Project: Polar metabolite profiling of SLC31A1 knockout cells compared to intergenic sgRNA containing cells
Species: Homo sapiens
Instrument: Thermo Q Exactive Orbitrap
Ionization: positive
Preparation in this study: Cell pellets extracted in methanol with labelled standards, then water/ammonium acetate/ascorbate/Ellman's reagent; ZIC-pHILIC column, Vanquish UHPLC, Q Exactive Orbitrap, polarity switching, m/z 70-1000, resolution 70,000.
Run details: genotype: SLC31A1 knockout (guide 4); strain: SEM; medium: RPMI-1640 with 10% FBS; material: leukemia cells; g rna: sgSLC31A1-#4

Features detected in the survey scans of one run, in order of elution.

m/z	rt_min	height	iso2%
621.944	11.31	3.4e5	-
280.066	11.33	1.1e6	-
372.092	11.33	5.7e5	-
402.102	11.33	4.1e5	-
828.088	11.35	1.6e6	-
621.818	11.35	6.0e5	-
827.754	11.35	5.9e5	-
621.067	11.35	5.6e5	-
237.050	11.35	4.3e5	-
993.303	11.35	2.5e5	-
414.124	11.35	2.5e5	-
174.040	11.35	2.5e5	-
382.077	11.35	2.4e5	-
828.923	11.35	2.2e5	-
621.192	11.37	1.6e6	-
352.087	11.37	7.3e5	-
277.066	11.37	5.2e5	-
188.055	11.37	5.1e5	-
359.070	11.37	4.7e5	-
95.060	11.37	4.6e5	-
240.050	11.37	3.8e5	-
319.113	11.37	2.8e5	-
141.066	11.37	2.6e5	-
709.647	11.39	1.5e6	-
159.040	11.39	1.5e6	-
827.921	11.39	1.3e6	-
710.506	11.39	1.1e6	-
88.039	11.39	9.8e5	-
447.124	11.39	5.1e5	-
164.055	11.39	4.8e5	-
131.045	11.39	2.6e5	-
199.033	11.41	2.0e6	-
247.056	11.41	3.8e5	-
116.034	11.41	3.6e5	-
993.705	11.41	3.4e5	-
993.504	11.41	3.0e5	-
207.040	11.41	2.5e5	-
622.069	11.41	2.5e5	-
175.144	11.41	2.4e5	-
710.362	11.43	2.1e6	-
255.061	11.43	5.6e5	-
424.108	11.43	4.5e5	-
993.905	11.43	2.4e5	-
362.119	11.45	7.7e5	-
333.042	11.45	4.1e5	-
327.080	11.47	8.9e5	-
434.105	11.47	7.3e5	-
365.069	11.49	1.7e6	-
360.113	11.49	1.7e6	-
621.567	11.49	1.6e6	-
307.066	11.49	1.3e6	-
125.071	11.49	1.2e6	-
390.102	11.49	7.2e5	-
283.056	11.49	6.3e5	-
381.042	11.49	4.6e5	-
325.076	11.49	4.2e5	-
249.071	11.49	4.0e5	-
342.102	11.51	3.4e5	-
164.092	11.51	2.3e5	-
419.080	11.51	2.2e5	-
203.150	11.53	1.2e6	-
277.103	11.53	1.1e6	-
192.050	11.53	6.8e5	-
243.050	11.53	5.3e5	-
273.072	11.53	4.4e5	-
261.061	11.53	2.7e5	-
267.061	11.55	1.2e6	-
332.061	11.55	3.8e5	-
442.119	11.55	3.4e5	-
379.087	11.55	2.2e5	-
290.087	11.56	1.4e6	-
213.050	11.56	4.6e5	-
358.076	11.58	4.9e5	-
418.097	11.58	3.9e5	-
344.060	11.58	3.2e5	-
320.061	11.58	3.0e5	-
331.077	11.58	2.5e5	-
329.048	11.58	2.3e5	-
186.040	11.60	1.4e6	-
376.087	11.60	6.0e5	-
298.076	11.60	5.4e5	-
256.045	11.60	4.3e5	-
382.097	11.60	4.3e5	-
356.060	11.60	3.3e5	-
448.108	11.60	2.9e5	-
370.076	11.60	2.8e5	-
217.045	11.60	2.8e5	-
168.029	11.60	2.7e5	-
184.024	11.60	2.4e5	-
358.097	11.60	2.4e5	-
346.076	11.62	6.1e5	-
286.055	11.62	6.0e5	-
328.066	11.62	3.8e5	-
309.092	11.62	3.7e5	-
302.050	11.62	3.2e5	-
265.055	11.62	2.8e5	-
340.066	11.62	2.6e5	-
354.083	11.64	4.2e5	-
370.097	11.64	3.8e5	-
209.055	11.64	2.7e5	-
